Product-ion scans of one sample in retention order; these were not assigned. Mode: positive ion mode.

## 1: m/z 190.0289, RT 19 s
125.0024,1000
158.0026,415
176.0131,390
139.0180,335
106.9918,301
111.0231,164
121.0074,108
97.0075,102
167.0126,77
148.0183,74
146.9610,73
149.0229,65
128.9507,61
149.0025,60
166.0287,56
105.9630,52
121.9660,46
166.9883,35
168.0246,33

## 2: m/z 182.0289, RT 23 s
159.0129,1000
113.9635,891
131.9740,464
159.9689,371
141.9584,250
72.9370,166
130.9818,98
144.9973,80
123.0439,79
116.9657,74
90.9476,70
156.9973,51
160.0132,50
95.0490,45
158.0167,41
111.9682,35

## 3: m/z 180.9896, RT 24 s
159.0129,1000
158.0167,239
111.9682,202
129.9784,133
157.0176,119
130.9820,96
157.9736,94
144.9973,86
116.9659,62
139.9631,55
135.0803,48
156.9977,43
139.9880,42
163.0750,39
116.9720,36
123.0439,35
149.0233,32
70.9418,31
95.0491,31

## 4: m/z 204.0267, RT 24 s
181.0106,1000
182.9898,142
146.9610,101
128.9504,87
171.0264,74
204.0267,63
190.9961,38
125.0959,36
182.0111,35
189.0005,34
97.1012,33
60.0446,33

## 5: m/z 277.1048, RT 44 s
277.1045,1000
213.9224,897
253.8801,497
90.9765,350
254.9095,276
197.8908,226
183.9118,201
215.9004,199
231.9324,195
272.9199,105
201.9218,102
236.9445,91
55.9344,78
113.9632,78
230.9559,78
233.1300,68
203.9380,60
180.8874,59
115.9635,53
130.8805,49
64.0378,45
142.0762,41

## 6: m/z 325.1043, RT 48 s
302.9041,1000
284.8933,426
274.9096,201
301.8969,125
261.0414,119
284.8654,88
260.9009,53
271.7864,52
81.0698,52
81.9833,50
164.1208,50
256.9018,47
318.8793,46

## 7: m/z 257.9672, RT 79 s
234.9513,1000
140.0681,284
257.9684,172
252.9599,137
217.9593,118
194.9433,95
95.0854,44
81.0699,40
235.9505,38

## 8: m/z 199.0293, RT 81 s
125.0023,1000
158.0026,451
176.0131,423
146.9611,403
128.9505,346
106.9918,287
174.9848,187
158.9610,171
153.9556,138
135.9452,127
88.9682,88
97.0075,88
176.9710,65
55.9346,64
125.9608,56
176.9815,56
148.0182,47
74.0963,47
140.0466,39
181.0857,34

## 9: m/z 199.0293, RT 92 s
125.0023,1000
158.0025,469
106.9918,400
176.0131,384
128.9505,340
146.9611,313
174.9847,207
135.9451,136
158.9608,136
153.9556,105
97.0075,98
88.9683,79
176.9807,79
55.9346,68
74.0963,52
125.9608,48
148.0182,46
176.9700,46
140.0465,38

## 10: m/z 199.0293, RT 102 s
125.0024,1000
158.0026,419
176.0132,359
146.9611,301
106.9918,299
128.9506,287
174.9848,189
158.9610,129
135.9452,100
153.9557,100
97.0075,100
176.9807,80
88.9683,70
55.9346,66
125.9608,46
74.0963,45
140.0466,36
148.0183,35
176.9699,35

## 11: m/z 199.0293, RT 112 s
125.0024,1000
158.0026,478
176.0131,408
146.9611,348
128.9505,291
106.9918,277
174.9847,204
158.9610,145
153.9556,117
135.9452,102
97.0075,87
88.9683,66
176.9814,63
176.9709,56
125.9609,53
55.9346,53
148.0183,43
74.0964,42
140.0466,38
194.9910,33

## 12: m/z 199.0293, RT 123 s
125.0023,1000
158.0026,411
176.0131,352
106.9918,315
146.9611,257
128.9505,236
174.9846,179
158.9609,109
97.0075,97
135.9451,92
153.9557,91
176.9806,76
88.9683,56
55.9346,51
148.0182,47
125.9608,43
74.0963,42
140.0465,35
176.9697,33

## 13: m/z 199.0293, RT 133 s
125.0024,1000
158.0026,460
176.0132,370
106.9918,322
146.9612,265
128.9506,263
174.9848,180
158.9611,112
97.0075,100
135.9453,99
153.9557,89
88.9683,58
176.9811,55
55.9346,55
148.0183,45
74.0963,44
125.9609,43
176.9705,37
140.0466,36

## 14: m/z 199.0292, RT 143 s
125.0024,1000
158.0026,425
176.0132,387
106.9918,284
146.9611,259
128.9505,229
174.9848,135
97.0075,108
158.9610,106
153.9557,91
135.9452,79
148.0183,65
55.9346,54
88.9683,52
176.9812,47
74.0963,42
125.9608,39
176.9707,37

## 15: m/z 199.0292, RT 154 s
125.0024,1000
158.0027,479
176.0132,434
106.9918,288
146.9612,268
128.9506,221
174.9848,122
158.9611,111
97.0075,92
153.9557,88
148.0183,74
135.9452,73
88.9683,55
176.9715,48
74.0964,46
125.9609,45
55.9346,44
169.9772,35
176.9822,32

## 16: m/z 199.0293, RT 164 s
125.0024,1000
158.0026,434
176.0132,399
106.9918,297
146.9611,223
128.9505,201
174.9848,112
97.0075,102
158.9610,94
135.9452,89
153.9556,75
148.0183,70
88.9683,53
55.9346,52
74.0964,51
125.9608,37
176.9815,36
176.9711,32

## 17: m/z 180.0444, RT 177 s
56.9650,1000
116.0018,644
97.9912,379
139.9810,171
147.0439,145
140.0681,132
134.0124,115
139.0177,105
157.9926,93
111.9682,77
161.0596,74
116.9730,68
119.0490,62
55.0182,55
129.9790,52
116.9657,41
120.0522,41
73.0285,38
135.0801,33
157.9742,33

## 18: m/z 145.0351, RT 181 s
122.0191,1000
121.9660,142
145.0351,116
97.0076,42
99.0439,40

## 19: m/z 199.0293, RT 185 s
125.0024,1000
158.0027,509
176.0132,465
91.0541,284
106.9918,277
146.9611,209
128.9506,187
158.9611,102
148.0184,86
97.0075,83
153.9557,80
135.9452,69
174.9849,66
74.0963,48
88.9683,47
176.9718,47
130.0078,41
169.9771,40
55.9346,33

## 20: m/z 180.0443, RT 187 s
56.9650,1000
116.0018,575
97.9912,371
140.0681,135
147.0438,124
139.9805,117
139.0178,111
134.0124,99
157.9925,96
161.0593,72
116.9728,61
111.9680,51
55.0181,48
119.0489,46
129.9788,46
73.0284,36
120.0523,33
74.9751,33
84.9598,30

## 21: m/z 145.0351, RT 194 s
122.0191,1000
145.0351,127
121.9660,123
99.0440,44
97.0075,42
81.0142,39

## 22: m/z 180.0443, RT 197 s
56.9650,1000
116.0017,582
97.9912,380
140.0680,141
147.0437,127
139.0176,117
134.0123,111
139.9805,104
157.9926,80
161.0595,64
111.9683,58
119.0489,57
55.0181,55
116.9730,54
116.9657,37
120.0524,33
129.9790,32
135.0801,32

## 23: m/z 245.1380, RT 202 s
125.0959,1000
97.1011,760
245.1365,715
189.1117,543
204.9281,482
176.9716,316
107.0853,235
227.1279,233
83.0855,208
67.0542,189
70.9116,116
55.0546,99
57.0338,95
135.0803,93
194.9816,92
69.0337,75
146.9608,75
69.0699,64
111.0797,64
194.9432,60
88.8782,56
176.9572,55

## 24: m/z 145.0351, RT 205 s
122.0191,1000
145.0350,153
121.9660,151
99.0440,42
97.0075,36
81.0142,36

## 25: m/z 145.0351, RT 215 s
122.0191,1000
145.0350,169
121.9660,151
81.0143,40
97.0075,40
99.0439,37

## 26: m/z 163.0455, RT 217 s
140.0296,1000
163.0458,877
105.0334,781
139.9819,777
131.0490,191
116.9659,170
138.0339,67
122.0189,62
100.0242,51
80.9449,50
103.0541,48
141.0244,40
140.9817,36

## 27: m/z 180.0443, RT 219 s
56.9650,1000
116.0017,620
97.9912,387
140.0680,188
139.0177,160
147.0439,108
134.0123,100
139.9804,88
157.9925,79
161.0596,65
119.0491,48
55.0181,46
116.9714,39
111.9683,35
74.9753,32

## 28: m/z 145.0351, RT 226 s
122.0190,1000
121.9660,208
145.0350,182
97.0075,40
99.0440,40

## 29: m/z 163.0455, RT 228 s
140.0296,1000
163.0458,966
105.0334,857
139.9819,538
131.0490,148
116.9660,136
138.0341,71
122.0189,51
100.0242,42
80.9451,37
103.0542,35
141.0238,34
106.0367,30

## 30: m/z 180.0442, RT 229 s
56.9650,1000
116.0018,511
97.9912,367
140.0680,205
139.0178,142
147.0438,106
134.0124,87
139.9822,67
157.9925,60
161.0596,60
119.0491,50
116.9727,44
55.0181,40
111.9682,31
120.0523,30

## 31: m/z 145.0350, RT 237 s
122.0190,1000
121.9660,205
145.0350,183
99.0439,41
81.0142,41
97.0075,39
90.0194,32

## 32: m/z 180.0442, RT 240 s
56.9650,1000
116.0018,519
97.9912,389
140.0680,357
147.0438,160
139.0177,141
157.9925,100
139.9823,90
161.0595,89
134.0122,81
119.0490,74
116.9726,53
73.0283,52
120.0521,50
55.0181,49
121.1010,39
135.0801,36
111.9681,34
129.9788,33
74.0964,31

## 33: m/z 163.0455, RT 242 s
140.0296,1000
163.0457,823
105.0334,779
139.9819,453
131.0490,154
116.9660,95
122.0187,59
100.0242,55
138.0340,54
80.9449,48
103.0541,40

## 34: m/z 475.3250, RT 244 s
475.3245,1000
70.0074,198
89.0596,42
133.0861,34
92.0044,29

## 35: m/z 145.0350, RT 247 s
122.0190,1000
145.0350,224
121.9660,215
97.0075,40
99.0439,37

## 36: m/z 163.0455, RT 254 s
140.0296,1000
163.0458,951
105.0334,826
139.9819,368
131.0490,167
116.9661,92
138.0341,68
122.0188,56
100.0242,43
145.0646,41
141.0243,39
103.0542,34
80.9449,33
106.0367,32

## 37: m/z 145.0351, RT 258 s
122.0191,1000
121.9660,262
145.0351,189
97.0075,42
99.0440,42

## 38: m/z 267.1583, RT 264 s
267.1567,1000
73.0283,535
209.1169,406
89.0595,391
99.0439,359
249.1482,333
225.9951,245
95.0853,129
109.0649,124
125.0595,122
95.0490,115
133.0857,111
231.1372,110
107.0854,109
171.1158,106
121.1013,105
97.0647,103
191.1064,99
167.1064,98
147.1167,97
203.1065,97
249.1113,91

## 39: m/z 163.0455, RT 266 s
163.0458,1000
140.0296,952
105.0334,809
139.9819,341
131.0490,182
116.9661,75
138.0338,52
122.0188,50
100.0244,42
141.0243,32
103.0542,32
106.0369,30

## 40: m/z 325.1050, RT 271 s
298.0704,1000
167.1939,79
67.9844,76
183.1024,72
260.9315,68
156.0987,63
50.9446,56

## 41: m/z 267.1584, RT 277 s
267.1564,1000
89.0597,561
249.1481,544
73.0285,484
209.1165,479
99.0439,338
133.0854,322
95.0854,311
231.1372,287
90.9765,265
225.9955,261
167.1066,134
109.0646,132
123.0798,126
81.0697,117
125.0595,116
239.1483,110
249.1114,108
97.0648,104
121.1010,101
107.0854,97
191.1064,97

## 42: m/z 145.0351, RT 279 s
122.0191,1000
121.9660,333
145.0351,241
62.9292,47
97.0076,41
99.0439,39

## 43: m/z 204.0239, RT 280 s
139.9820,1000
162.9978,105
116.9661,68
69.0334,56
140.9827,46
138.9863,45
80.9451,34
123.0802,31

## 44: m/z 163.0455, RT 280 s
140.0296,1000
105.0334,986
163.0458,954
139.9819,260
131.0490,193
116.9660,65
138.0340,64
122.0188,58
100.0242,49
103.0542,44
106.0367,40

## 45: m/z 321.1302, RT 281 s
321.1315,1000
279.2034,101
256.9074,86
91.0543,65
279.9228,58
187.0760,55
113.9388,53
123.9741,52
89.0596,52
247.7382,48

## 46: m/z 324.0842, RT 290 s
324.0829,1000
260.9330,64
300.0594,52
59.0492,48
215.1060,47
121.0652,45
150.0190,42

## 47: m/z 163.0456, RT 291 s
140.0297,1000
163.0459,984
105.0334,962
139.9819,226
131.0490,197
138.0340,58
122.0189,54
116.9660,51
103.0541,48
100.0241,39

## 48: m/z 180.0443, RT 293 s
56.9650,1000
116.0018,442
97.9912,379
140.0680,377
139.0178,161
147.0439,106
134.0120,71
161.0596,69
116.9721,65
119.0489,55
55.0182,45
139.9882,41
74.0964,35
157.9929,35
163.0460,31

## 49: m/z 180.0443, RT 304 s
56.9650,1000
140.0680,528
116.0017,360
97.9912,335
147.0439,151
139.0176,135
116.9719,97
161.0598,78
119.0492,65
134.0122,61
139.9876,57
55.0181,56
120.0522,49
157.9929,48
163.0464,46
163.0749,46
74.0964,44
135.0800,33
105.0698,32

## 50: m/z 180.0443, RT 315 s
56.9650,1000
116.0017,499
140.0680,358
97.9912,356
139.0178,237
147.0437,98
139.9887,74
116.9719,73
134.0125,69
161.0596,69
57.0337,62
119.0487,44
55.0182,44
74.0964,36
120.0525,35
148.0474,32

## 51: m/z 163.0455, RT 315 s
105.0334,1000
163.0459,842
140.0296,777
131.0490,186
139.9819,142
138.0339,47
122.0186,45
106.0368,41
103.0538,39
100.0241,38
116.9659,31

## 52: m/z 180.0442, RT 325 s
56.9650,1000
116.0017,512
97.9912,410
140.0680,335
139.0177,273
147.0439,113
139.9885,98
116.9718,93
134.0124,86
161.0597,58
74.0963,43
55.0181,42
119.0489,34
120.0523,32

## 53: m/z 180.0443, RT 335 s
56.9650,1000
116.0017,480
97.9912,368
140.0680,332
139.0177,283
116.9718,108
139.9883,105
147.0438,90
134.0123,84
161.0594,45
74.0964,41
119.0489,41
55.0181,35

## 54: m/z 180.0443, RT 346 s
56.9650,1000
116.0017,485
140.0680,433
97.9912,376
139.0178,239
116.9718,149
147.0439,131
139.9881,120
134.0124,87
161.0596,79
119.0489,59
55.0181,51
74.0964,48
113.9638,39
120.0522,31
135.0802,31

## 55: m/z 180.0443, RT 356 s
56.9650,1000
140.0680,500
116.0018,490
97.9912,430
139.0178,239
116.9719,198
139.9880,171
147.0438,144
119.0491,73
161.0595,68
134.0123,61
55.0181,46
74.0964,45
120.0520,42
113.9633,40
135.0801,37
139.1115,31
121.1010,31
148.0475,30

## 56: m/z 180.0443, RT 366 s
56.9650,1000
140.0680,507
116.0017,458
97.9912,362
139.0176,281
116.9717,235
139.9881,234
147.0438,133
161.0596,78
134.0123,60
55.0181,58
119.0489,49
74.0964,44
113.9633,42
120.0520,42
121.1009,40
131.9742,33
139.1113,31

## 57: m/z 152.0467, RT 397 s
111.0201,1000
88.0041,758
97.0094,509
112.0177,262
89.0018,233
115.9639,182
98.0071,133
133.9744,117
138.9799,115
87.0039,109
100.0142,108
88.0229,103
78.9986,80
111.0443,61
117.9593,49
110.0198,45
120.0254,44
125.0595,43
123.0802,39
113.9636,38
89.0596,30
140.9750,30

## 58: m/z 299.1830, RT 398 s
299.1830,1000
89.0595,134
258.2423,95
71.0854,75
93.0697,75
257.2680,73
230.2480,73
83.0857,71
57.0700,70
253.1751,68
67.0543,67
271.0792,64
227.8800,61
87.0440,61
81.0696,59
125.8365,59
122.1273,58
53.0633,57
55.0769,55
218.7876,53

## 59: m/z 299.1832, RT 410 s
299.1817,1000
89.0598,245
109.1012,201
95.0857,199
57.0702,189
55.0546,182
71.0853,169
87.0439,147
83.0852,146
133.0860,135
97.1011,119
69.0700,117
121.1008,107

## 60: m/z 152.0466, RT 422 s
111.0201,1000
88.0041,514
97.0094,314
112.0177,310
89.0018,146
115.9639,122
98.0071,87
100.0141,84
133.9744,78
138.9798,69
78.9986,52
120.0254,40
117.9593,35

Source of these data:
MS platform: Q Exactive
Run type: blank
Method: C18 positive ESI Q Exactive Plus
Study: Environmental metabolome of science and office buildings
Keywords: built environment
